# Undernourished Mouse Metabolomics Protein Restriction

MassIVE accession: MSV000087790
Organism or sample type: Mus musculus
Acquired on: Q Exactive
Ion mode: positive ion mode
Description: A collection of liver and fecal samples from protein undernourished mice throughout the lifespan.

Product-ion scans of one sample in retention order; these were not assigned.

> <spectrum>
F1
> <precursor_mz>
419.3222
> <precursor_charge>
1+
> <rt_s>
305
# ProductMz;Height
71.0866;999
149.0257;769
85.1024;523
57.0710;458
157.9696;40
370.6599;39
175.2062;37
213.0757;32
57.9955;31
END

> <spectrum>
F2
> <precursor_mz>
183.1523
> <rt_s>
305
# ProductMz;Height
72.0819;999
113.9655;200
57.0710;155
56.9434;58
156.1412;51
97.9703;47
100.0773;43
141.9606;33
131.9763;32
72.9382;31
123.0823;26
55.0554;25
END

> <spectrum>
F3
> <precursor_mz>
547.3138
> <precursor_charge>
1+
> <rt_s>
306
# ProductMz;Height
126.0239;999
512.2763;285
105.0714;282
95.0870;279
93.0712;193
81.0711;188
387.2611;156
108.0131;125
145.1036;123
67.0552;121
107.0872;113
91.0556;112
147.1190;100
133.1029;97
269.0849;91
174.9962;85
109.1028;85
159.1201;84
END

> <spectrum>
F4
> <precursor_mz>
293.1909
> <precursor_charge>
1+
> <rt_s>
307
# ProductMz;Height
168.1045;999
108.0824;889
150.0940;134
83.0868;100
55.0554;86
293.1896;86
126.0930;67
275.1790;50
93.0716;30
156.0183;28
99.9724;27
55.0190;23
END

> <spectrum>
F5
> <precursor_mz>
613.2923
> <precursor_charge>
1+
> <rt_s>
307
# ProductMz;Height
126.0239;999
462.2742;480
480.2845;256
209.1352;229
105.0715;196
107.0871;191
159.1189;147
131.0877;146
93.0712;144
337.2568;138
95.0870;137
145.1034;136
119.0873;133
157.1040;132
81.0711;131
185.1354;123
199.1510;122
108.0129;119
END

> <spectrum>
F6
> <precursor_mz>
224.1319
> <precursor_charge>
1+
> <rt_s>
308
# ProductMz;Height
224.1315;999
93.0713;690
165.0572;325
79.0554;247
91.0556;241
58.0662;180
121.0667;165
119.0507;94
60.0818;86
77.0397;82
113.9654;63
141.9610;55
95.0507;51
155.9769;43
97.9704;39
159.9710;37
53.0396;34
200.9781;24
END

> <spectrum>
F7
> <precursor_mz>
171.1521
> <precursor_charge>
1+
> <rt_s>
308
# ProductMz;Height
72.0455;999
171.1518;789
89.0723;783
55.0554;300
83.0868;249
100.1136;73
89.9417;63
93.0713;61
END

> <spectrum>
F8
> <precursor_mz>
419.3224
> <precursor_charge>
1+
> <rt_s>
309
# ProductMz;Height
71.0867;999
149.0257;694
57.0710;612
85.1024;610
121.0298;51
210.8284;37
END

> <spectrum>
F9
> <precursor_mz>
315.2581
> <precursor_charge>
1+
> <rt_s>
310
# ProductMz;Height
203.1309;999
121.1031;516
139.1138;474
93.0715;302
69.0711;302
81.0711;301
259.1936;267
95.0871;201
185.1202;167
55.0553;167
97.1027;135
97.0663;102
79.0553;95
185.7983;88
67.0554;85
195.0326;68
100.0931;61
57.0710;59
END

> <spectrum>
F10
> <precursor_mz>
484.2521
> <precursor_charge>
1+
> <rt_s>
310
# ProductMz;Height
359.1649;999
180.1046;687
152.0731;422
166.0890;341
110.0615;242
331.1699;213
303.1747;168
194.0842;165
124.0776;154
271.1482;114
120.0826;96
138.0934;80
136.0775;80
83.0870;73
108.0825;72
311.2439;72
198.1188;71
317.1505;70
END

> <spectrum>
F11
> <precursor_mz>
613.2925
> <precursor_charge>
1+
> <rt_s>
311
# ProductMz;Height
126.0239;999
462.2739;532
209.1358;298
480.2856;260
157.1037;194
159.1193;180
81.0711;175
119.0875;167
107.0873;162
105.0716;158
131.0876;139
93.0715;137
91.0553;132
199.1512;124
319.2459;122
108.0131;114
185.1348;112
337.2577;109
END

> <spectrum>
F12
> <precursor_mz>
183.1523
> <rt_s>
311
# ProductMz;Height
72.0819;999
113.9655;439
57.0710;151
97.9703;112
56.9433;87
141.9607;74
131.9766;62
72.9383;61
156.1410;58
100.0771;51
55.0553;34
95.0871;29
118.9691;26
123.0823;22
159.9713;22
END

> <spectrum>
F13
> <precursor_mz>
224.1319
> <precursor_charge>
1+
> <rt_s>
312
# ProductMz;Height
224.1316;999
93.0713;632
165.0573;342
79.0554;262
121.0667;205
91.0556;205
58.0663;166
60.0819;83
119.0512;70
77.0397;67
95.0504;62
113.9655;57
155.9772;32
141.9613;29
159.9721;25
114.9502;25
137.9668;25
200.9761;22
END

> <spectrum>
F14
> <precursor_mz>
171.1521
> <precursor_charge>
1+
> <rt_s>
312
# ProductMz;Height
72.0455;999
89.0724;746
171.1518;699
55.0554;223
83.0869;212
100.1135;77
148.9790;44
125.0979;36
101.9801;34
86.9223;29
79.0683;29
68.9225;28
END

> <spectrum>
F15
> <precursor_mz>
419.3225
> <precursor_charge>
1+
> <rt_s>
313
# ProductMz;Height
71.0867;999
149.0257;715
57.0710;519
85.1026;502
127.1506;60
121.0294;43
167.0731;38
305.7037;38
255.2637;36
END

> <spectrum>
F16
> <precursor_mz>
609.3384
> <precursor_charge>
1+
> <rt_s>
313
# ProductMz;Height
180.1049;999
303.1752;296
124.0779;272
138.0936;75
120.0827;59
136.0779;39
164.0738;38
96.0824;34
571.4190;34
106.0666;33
499.5308;32
181.1085;30
121.1175;29
288.8946;27
114.9134;25
53.9706;23
END

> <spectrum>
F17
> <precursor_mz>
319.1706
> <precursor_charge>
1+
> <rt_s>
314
# ProductMz;Height
148.0781;999
166.0888;766
194.0838;246
301.1588;213
273.1635;213
106.0668;202
124.0773;81
210.9354;62
108.0821;62
148.9543;56
102.8824;47
END

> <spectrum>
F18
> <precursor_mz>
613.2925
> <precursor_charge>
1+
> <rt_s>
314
# ProductMz;Height
126.0240;999
462.2740;552
209.1357;285
480.2836;270
105.0715;213
157.1036;180
81.0711;171
180.1044;167
95.0870;150
119.0875;149
498.2956;148
133.1031;140
107.0872;139
213.1673;132
337.2581;132
159.1191;127
145.1035;127
185.1353;120
END

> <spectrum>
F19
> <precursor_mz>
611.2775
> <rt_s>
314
# ProductMz;Height
180.1046;999
303.1753;358
124.0776;189
181.1085;105
138.0933;70
126.0247;68
120.0829;66
164.0727;63
96.0820;57
377.2322;55
444.8171;52
136.1142;50
240.2923;49
141.1488;43
END

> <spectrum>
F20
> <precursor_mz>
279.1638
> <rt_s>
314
# ProductMz;Height
149.0257;999
219.0603;136
201.0502;124
121.0302;58
204.0468;57
124.0891;50
57.0710;49
156.0140;40
108.0460;39
92.0503;28
65.0400;26
183.1995;21
145.0462;20
171.0400;20
END

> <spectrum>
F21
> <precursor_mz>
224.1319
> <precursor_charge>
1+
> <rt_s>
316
# ProductMz;Height
224.1315;999
93.0713;700
165.0570;317
91.0557;260
79.0554;247
121.0667;197
58.0663;143
60.0818;100
119.0507;76
113.9654;72
141.9610;68
77.0395;65
95.0504;44
200.9752;27
155.9769;24
177.9588;24
53.0396;20
97.9701;20
END

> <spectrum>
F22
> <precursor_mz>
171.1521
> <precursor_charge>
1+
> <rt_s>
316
# ProductMz;Height
72.0455;999
89.0723;777
171.1518;693
55.0554;234
83.0869;214
100.1135;80
148.9804;59
162.8221;46
91.9676;44
END

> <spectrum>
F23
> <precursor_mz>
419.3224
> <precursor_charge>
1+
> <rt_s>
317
# ProductMz;Height
71.0866;999
149.0257;709
85.1024;511
57.0710;387
334.9828;47
127.1500;47
93.0714;41
74.9995;38
92.8637;35
163.0233;29
END

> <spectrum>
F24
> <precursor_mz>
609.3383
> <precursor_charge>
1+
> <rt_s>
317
# ProductMz;Height
180.1046;999
303.1752;312
124.0777;169
164.0734;93
138.0935;91
96.0822;68
120.0827;53
121.0910;32
210.9915;30
275.0591;30
317.0776;29
201.0603;27
136.1141;27
239.7877;27
63.9855;23
53.9157;21
END

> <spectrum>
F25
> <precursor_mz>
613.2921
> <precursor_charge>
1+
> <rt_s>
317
# ProductMz;Height
126.0240;999
462.2733;592
180.1045;331
480.2852;297
209.1354;275
157.1038;241
105.0715;230
119.0872;191
199.1511;181
145.1034;157
91.0557;154
227.1462;151
95.0868;148
159.1195;145
81.0711;141
337.2582;140
183.1199;136
93.0713;136
END

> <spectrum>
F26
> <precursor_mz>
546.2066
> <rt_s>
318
# ProductMz;Height
105.0351;999
107.0508;568
267.0899;185
69.0347;77
231.0681;62
79.0553;55
127.0404;45
147.0461;40
95.0866;39
125.8757;34
97.0299;34
99.0730;31
END

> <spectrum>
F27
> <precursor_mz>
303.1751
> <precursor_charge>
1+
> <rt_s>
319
# ProductMz;Height
180.1047;999
124.0777;241
137.0616;108
120.0827;106
303.1731;83
138.0939;76
121.0903;53
79.0552;44
END

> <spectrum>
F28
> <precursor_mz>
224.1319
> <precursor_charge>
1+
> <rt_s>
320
# ProductMz;Height
224.1315;999
93.0713;739
165.0571;372
79.0554;247
91.0556;215
121.0667;206
58.0663;148
113.9655;82
60.0820;78
119.0510;76
77.0398;72
95.0505;55
200.9760;46
141.9609;36
103.0559;35
97.9707;27
53.0398;24
159.9476;24
END

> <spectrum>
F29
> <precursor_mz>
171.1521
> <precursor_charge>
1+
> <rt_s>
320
# ProductMz;Height
72.0455;999
89.0723;739
171.1516;658
83.0867;206
55.0553;195
100.1135;106
89.9411;53
130.9684;44
111.0822;34
END

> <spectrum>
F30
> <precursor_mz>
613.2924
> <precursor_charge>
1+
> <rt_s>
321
# ProductMz;Height
180.1046;999
126.0240;316
462.2743;183
181.1079;100
138.0936;88
209.1352;83
480.2836;66
119.0875;62
107.0871;62
157.1037;61
159.1193;56
105.0715;50
55.0553;47
120.0828;47
81.0711;45
145.1035;44
498.2982;42
95.0869;41
END
